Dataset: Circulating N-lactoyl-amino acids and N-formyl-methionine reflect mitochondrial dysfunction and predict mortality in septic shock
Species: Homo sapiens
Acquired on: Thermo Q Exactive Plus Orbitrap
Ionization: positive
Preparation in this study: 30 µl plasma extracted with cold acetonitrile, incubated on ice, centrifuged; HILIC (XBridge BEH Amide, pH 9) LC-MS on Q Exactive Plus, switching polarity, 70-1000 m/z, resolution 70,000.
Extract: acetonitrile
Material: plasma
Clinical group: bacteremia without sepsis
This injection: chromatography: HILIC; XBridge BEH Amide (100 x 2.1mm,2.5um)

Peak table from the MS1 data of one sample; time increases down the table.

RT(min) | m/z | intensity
1.62 | 692.558 | 1.1e5
1.64 | 136.076 | 1.5e6
1.64 | 372.310 | 7.7e5
1.64 | 785.651 | 5.9e5
1.64 | 550.386 | 5.7e5
1.64 | 499.319 | 5.7e5
1.64 | 199.108 | 5.4e5
1.64 | 316.154 | 5.0e5
1.64 | 592.469 | 4.9e5
1.64 | 999.599 | 4.4e5
1.64 | 783.633 | 4.1e5
1.64 | 904.590 | 3.7e5
1.64 | 236.071 | 3.5e5
1.64 | 117.091 | 3.4e5
1.64 | 394.295 | 3.0e5
1.64 | 150.091 | 2.6e5
1.64 | 619.481 | 2.5e5
1.64 | 121.088 | 2.5e5
1.64 | 462.306 | 2.3e5
1.64 | 807.634 | 2.2e5
1.64 | 627.533 | 2.1e5
1.64 | 515.315 | 2.1e5
1.64 | 127.039 | 1.9e5
1.64 | 506.361 | 1.9e5
1.64 | 572.371 | 1.7e5
1.64 | 167.106 | 1.6e5
1.64 | 140.011 | 1.4e5
1.64 | 105.070 | 1.4e5
1.66 | 480.344 | 1.4e6
1.66 | 285.123 | 9.8e5
1.66 | 568.339 | 6.5e5
1.66 | 135.101 | 6.2e5
1.66 | 358.295 | 5.8e5
1.66 | 330.246 | 5.6e5
1.66 | 157.083 | 3.6e5
1.66 | 548.371 | 2.8e5
1.66 | 152.128 | 2.7e5
1.66 | 570.355 | 2.6e5
1.66 | 156.102 | 1.8e5
1.66 | 575.355 | 1.6e5
1.66 | 219.174 | 1.6e5
1.66 | 275.113 | 1.0e5
1.68 | 546.355 | 1.4e6
1.68 | 806.469 | 4.3e5
1.68 | 346.209 | 4.2e5
1.68 | 416.264 | 3.8e5
1.68 | 480.278 | 2.0e5
1.68 | 268.100 | 1.7e5
1.68 | 365.232 | 1.4e5
1.68 | 392.279 | 1.3e5
1.68 | 365.222 | 1.1e5
1.70 | 368.279 | 1.1e6
1.70 | 510.355 | 1.0e6
1.70 | 498.217 | 9.9e5
1.70 | 356.279 | 8.4e5
1.70 | 542.322 | 7.6e5
1.70 | 438.297 | 3.8e5
1.70 | 780.455 | 3.7e5
1.70 | 526.292 | 3.5e5
1.70 | 389.268 | 3.4e5
1.70 | 812.492 | 2.8e5
1.70 | 580.409 | 2.3e5
1.70 | 578.391 | 2.0e5
1.70 | 366.263 | 1.9e5
1.70 | 442.352 | 1.8e5
1.70 | 443.353 | 1.3e5
1.70 | 124.083 | 1.3e5
1.70 | 270.054 | 9.4e4
1.72 | 482.360 | 1.4e6
1.72 | 482.324 | 1.1e6
1.72 | 302.214 | 1.1e6
1.72 | 502.292 | 8.2e5
1.72 | 519.325 | 5.9e5
1.72 | 554.393 | 3.9e5
1.72 | 463.181 | 3.4e5
1.72 | 508.339 | 3.4e5
1.72 | 786.478 | 3.4e5
1.72 | 416.315 | 3.2e5
1.72 | 505.161 | 2.8e5
1.72 | 817.625 | 8.0e4
1.74 | 80.049 | 9.2e5
1.74 | 844.653 | 1.2e5
1.74 | 818.637 | 1.1e5
1.76 | 454.292 | 6.7e5
1.76 | 340.248 | 3.2e5
1.76 | 330.263 | 2.0e5
1.76 | 148.039 | 1.0e5
1.77 | 468.308 | 8.7e5
1.77 | 201.044 | 6.6e5
1.77 | 166.050 | 5.0e5
1.77 | 242.113 | 1.3e5
1.77 | 476.275 | 1.1e5
1.77 | 414.321 | 8.6e4
1.79 | 111.008 | 1.1e6
1.79 | 195.113 | 1.9e5
1.79 | 138.074 | 1.8e5
1.79 | 154.086 | 1.3e5
1.79 | 874.784 | 1.1e5
1.79 | 92.037 | 1.1e5
1.79 | 145.076 | 9.4e4
1.79 | 477.172 | 7.7e4
1.81 | 307.140 | 1.2e6
1.81 | 175.060 | 9.4e5
1.81 | 400.342 | 6.0e5
1.81 | 428.279 | 5.4e5
1.81 | 404.364 | 4.8e5
1.81 | 218.092 | 3.5e5
1.81 | 327.195 | 3.1e5
1.81 | 676.546 | 2.4e5
1.81 | 146.060 | 2.3e5
1.81 | 421.269 | 2.1e5
1.81 | 309.185 | 1.7e5
1.81 | 267.174 | 1.6e5
1.81 | 111.055 | 1.5e5
1.81 | 357.086 | 1.3e5
1.81 | 97.040 | 1.3e5
1.81 | 132.102 | 1.2e5
1.81 | 234.123 | 1.2e5
1.81 | 358.277 | 1.1e5
1.81 | 379.115 | 9.6e4
1.83 | 144.102 | 5.1e5
1.83 | 287.052 | 5.0e5
1.83 | 115.039 | 4.5e5
1.83 | 398.326 | 4.5e5
1.83 | 466.291 | 3.5e5
1.83 | 179.118 | 2.0e5
1.83 | 102.055 | 1.2e5
1.83 | 464.318 | 9.7e4
1.83 | 500.319 | 9.3e4
1.83 | 396.311 | 8.0e4
1.83 | 412.305 | 7.7e4
1.83 | 212.074 | 7.5e4
1.85 | 298.155 | 3.6e5
1.85 | 999.600 | 2.8e5
1.85 | 372.311 | 2.3e5
1.85 | 129.018 | 2.1e5
1.85 | 484.302 | 1.1e5
1.85 | 575.374 | 9.7e4
1.85 | 467.280 | 9.1e4
1.85 | 394.295 | 9.1e4
1.85 | 296.121 | 8.2e4
1.85 | 126.022 | 8.2e4
1.85 | 105.070 | 7.3e4
1.87 | 370.295 | 8.5e5
1.87 | 392.090 | 7.5e5
1.87 | 192.159 | 4.4e5
1.87 | 330.246 | 3.1e5
1.87 | 213.098 | 2.1e5
1.87 | 277.129 | 2.0e5
1.87 | 333.075 | 1.8e5
1.87 | 358.295 | 1.8e5
1.87 | 207.988 | 1.6e5
1.87 | 377.195 | 1.5e5
1.87 | 201.033 | 1.3e5
1.87 | 592.469 | 1.2e5
1.87 | 294.154 | 1.2e5
1.87 | 167.094 | 1.1e5
1.87 | 182.081 | 1.1e5
1.87 | 179.993 | 1.0e5
1.87 | 176.063 | 1.0e5
1.87 | 297.101 | 9.5e4
1.87 | 213.076 | 8.1e4
1.89 | 522.286 | 5.4e5
1.89 | 297.138 | 5.1e5
1.89 | 116.071 | 5.0e5
1.89 | 480.344 | 3.2e5
1.89 | 117.055 | 2.8e5
1.89 | 126.012 | 2.2e5
1.89 | 115.050 | 2.1e5
1.89 | 246.068 | 1.4e5
1.89 | 349.139 | 1.4e5
1.89 | 250.128 | 1.3e5
1.89 | 233.102 | 1.3e5
1.89 | 538.259 | 1.3e5
1.89 | 876.799 | 9.8e4
1.89 | 267.052 | 8.6e4
1.89 | 144.982 | 7.8e4
1.91 | 165.077 | 1.5e5
1.91 | 135.092 | 1.4e5
1.91 | 197.081 | 1.3e5
1.91 | 522.222 | 1.0e5
1.91 | 207.059 | 9.3e4
1.91 | 81.033 | 9.1e4
1.91 | 190.090 | 8.9e4
1.93 | 902.815 | 9.4e4
1.93 | 231.149 | 7.4e4
1.97 | 239.149 | 1.2e6
1.97 | 283.175 | 6.7e5
1.97 | 432.280 | 5.4e5
1.97 | 157.097 | 4.9e5
1.97 | 256.175 | 3.9e5
1.97 | 327.201 | 2.4e5
1.97 | 389.257 | 2.2e5
1.97 | 158.060 | 1.8e5
1.97 | 132.044 | 1.6e5
1.97 | 298.142 | 9.4e4
1.97 | 157.076 | 9.3e4
1.99 | 300.201 | 1.3e6
1.99 | 195.123 | 8.4e5
1.99 | 142.086 | 1.6e5
1.99 | 141.102 | 1.1e5
1.99 | 875.788 | 7.4e4
2.01 | 165.066 | 3.5e5
2.01 | 298.097 | 2.0e5
2.03 | 388.254 | 1.2e6
2.03 | 302.215 | 5.5e5
2.03 | 476.306 | 2.4e5
2.03 | 332.106 | 2.0e5
2.03 | 339.137 | 1.5e5
2.03 | 223.084 | 1.2e5
2.03 | 160.097 | 1.1e5
2.03 | 433.283 | 1.1e5
2.03 | 133.086 | 8.3e4
2.03 | 89.060 | 7.7e4
2.05 | 243.181 | 6.4e5
2.05 | 125.107 | 6.2e5
2.05 | 244.191 | 3.9e5
2.05 | 143.118 | 3.6e5
2.05 | 216.069 | 3.1e5
2.05 | 151.096 | 3.0e5
2.05 | 184.097 | 2.7e5
2.05 | 186.126 | 1.4e5
2.05 | 464.182 | 9.7e4
2.05 | 298.238 | 7.7e4
2.05 | 284.178 | 7.6e4
2.05 | 76.076 | 7.5e4
2.05 | 168.065 | 7.3e4
2.07 | 153.065 | 1.1e6
2.07 | 207.110 | 6.8e5
2.07 | 199.108 | 2.1e5
2.07 | 904.589 | 8.7e4
2.07 | 412.063 | 8.2e4
2.09 | 251.175 | 5.7e5
2.09 | 226.180 | 4.7e5
2.09 | 212.118 | 3.4e5
2.09 | 173.128 | 2.9e5
2.09 | 126.066 | 1.6e5
2.09 | 313.156 | 8.5e4
2.09 | 318.133 | 8.3e4
2.11 | 167.094 | 1.6e5
2.11 | 98.060 | 1.2e5
2.11 | 346.066 | 1.1e5
2.11 | 101.035 | 7.8e4
2.15 | 249.134 | 1.4e5
2.15 | 503.173 | 7.4e4
2.17 | 155.081 | 7.7e5
2.17 | 333.144 | 4.9e5
2.17 | 658.286 | 4.5e5
2.17 | 153.058 | 3.6e5
2.17 | 343.267 | 2.4e5
2.17 | 376.096 | 2.2e5
2.17 | 228.134 | 1.5e5
2.17 | 153.057 | 1.3e5
2.17 | 603.534 | 1.1e5
2.17 | 140.082 | 1.1e5
2.17 | 806.470 | 9.6e4
2.17 | 575.356 | 9.1e4
2.17 | 174.112 | 8.4e4
2.17 | 123.047 | 8.2e4
2.17 | 880.589 | 7.9e4
2.17 | 345.283 | 7.7e4
2.19 | 169.097 | 1.3e6
2.19 | 116.071 | 5.3e5
2.19 | 305.152 | 2.0e5
2.19 | 313.133 | 1.6e5
2.19 | 75.055 | 1.2e5
2.19 | 226.082 | 1.2e5
2.19 | 478.197 | 1.1e5
2.19 | 87.044 | 1.1e5
2.19 | 302.096 | 9.3e4
2.19 | 569.342 | 8.7e4
2.19 | 804.455 | 8.6e4
2.19 | 149.063 | 8.3e4
2.19 | 599.285 | 8.1e4
2.21 | 134.081 | 1.2e6
2.21 | 153.060 | 4.3e5
2.21 | 545.342 | 3.9e5
2.21 | 486.197 | 2.5e5
2.21 | 141.066 | 2.2e5
2.21 | 164.074 | 2.2e5
2.21 | 505.161 | 1.9e5
2.21 | 462.202 | 1.7e5
2.21 | 508.340 | 1.1e5
2.23 | 167.073 | 3.2e5
2.23 | 156.102 | 2.2e5
2.23 | 110.060 | 8.5e4
2.23 | 548.371 | 8.3e4
2.23 | 240.159 | 7.9e4
2.25 | 128.071 | 1.1e5
2.27 | 211.107 | 7.7e5
2.27 | 546.355 | 3.5e5
2.29 | 544.339 | 1.4e6
2.29 | 597.287 | 9.4e5
2.29 | 154.063 | 5.4e5
2.29 | 267.145 | 4.8e5
2.29 | 153.061 | 4.6e5
2.29 | 153.072 | 4.3e5
2.29 | 130.159 | 3.7e5
2.29 | 157.097 | 3.2e5
2.29 | 127.087 | 3.1e5
2.29 | 328.248 | 2.7e5
2.29 | 510.355 | 2.1e5
2.29 | 237.123 | 1.8e5
2.29 | 241.093 | 1.3e5
2.29 | 312.116 | 1.2e5
2.29 | 127.050 | 1.2e5
2.29 | 153.076 | 1.1e5
2.29 | 580.408 | 1.1e5
2.29 | 484.363 | 9.6e4
2.29 | 123.092 | 9.0e4
2.29 | 560.311 | 8.8e4
2.29 | 438.297 | 7.5e4
2.29 | 454.178 | 7.5e4
2.29 | 274.201 | 7.5e4
2.29 | 112.076 | 7.4e4
2.31 | 130.086 | 1.1e6
2.31 | 108.044 | 2.8e5
2.31 | 124.076 | 1.7e5
2.31 | 558.295 | 1.1e5
2.31 | 578.390 | 1.1e5
2.31 | 206.081 | 1.1e5
2.31 | 116.053 | 9.8e4
2.31 | 483.364 | 9.5e4
2.33 | 177.066 | 1.2e6
2.33 | 259.176 | 1.9e5
2.33 | 212.110 | 1.3e5
2.33 | 295.122 | 9.3e4
2.33 | 92.049 | 8.3e4
2.35 | 542.321 | 5.3e5
2.35 | 238.107 | 2.0e5
2.35 | 554.392 | 1.6e5
2.35 | 223.105 | 1.4e5
2.35 | 191.022 | 1.2e5
2.35 | 484.312 | 1.1e5
2.35 | 414.321 | 8.8e4
2.35 | 526.292 | 8.6e4
2.35 | 268.148 | 7.5e4
2.37 | 183.113 | 1.4e6
2.37 | 518.321 | 9.9e5
2.37 | 591.352 | 3.4e5
2.37 | 598.290 | 3.1e5
2.37 | 502.292 | 3.0e5
2.37 | 453.175 | 2.4e5
2.37 | 534.295 | 1.7e5
2.37 | 387.293 | 1.5e5
2.37 | 499.348 | 1.2e5
2.37 | 429.211 | 1.2e5
2.37 | 265.159 | 1.1e5
2.37 | 496.301 | 1.1e5
2.37 | 496.309 | 9.5e4
2.37 | 317.150 | 8.2e4
2.37 | 307.169 | 7.4e4
2.39 | 379.211 | 3.4e5
2.39 | 343.190 | 2.6e5
2.39 | 361.200 | 2.0e5
2.39 | 178.086 | 2.0e5
2.39 | 325.179 | 2.0e5
2.39 | 283.169 | 2.0e5
2.39 | 94.065 | 1.9e5
2.39 | 173.043 | 1.8e5
2.39 | 416.316 | 1.5e5
2.39 | 235.133 | 1.0e5
2.39 | 209.114 | 8.3e4
2.39 | 446.238 | 7.8e4
2.39 | 239.048 | 7.3e4
2.41 | 212.074 | 7.0e5
2.41 | 194.081 | 5.6e5
2.41 | 468.308 | 4.9e5
2.41 | 130.065 | 4.4e5
2.41 | 482.360 | 4.3e5
2.41 | 274.183 | 3.7e5
2.41 | 482.325 | 3.5e5
2.41 | 168.113 | 2.6e5
2.41 | 471.186 | 2.2e5
2.41 | 160.097 | 2.2e5
2.41 | 176.070 | 2.1e5
2.41 | 251.077 | 1.8e5
2.41 | 147.076 | 1.3e5
2.41 | 175.112 | 1.1e5
2.41 | 148.097 | 1.0e5
2.41 | 217.159 | 1.0e5
2.41 | 416.227 | 9.4e4
2.41 | 500.275 | 8.5e4
2.41 | 195.124 | 8.2e4
2.43 | 135.044 | 2.5e5
2.43 | 95.024 | 2.0e5
2.43 | 253.143 | 1.9e5
2.43 | 112.051 | 1.7e5
2.43 | 277.143 | 1.1e5
2.43 | 104.992 | 8.6e4
2.45 | 252.149 | 1.4e6
2.45 | 246.079 | 9.1e5
2.45 | 488.212 | 6.4e5
2.45 | 168.065 | 4.2e5
2.45 | 129.066 | 2.0e5
2.45 | 167.034 | 1.9e5
2.45 | 185.092 | 1.5e5
2.45 | 257.099 | 1.1e5
2.45 | 491.152 | 1.1e5
2.45 | 277.118 | 9.7e4
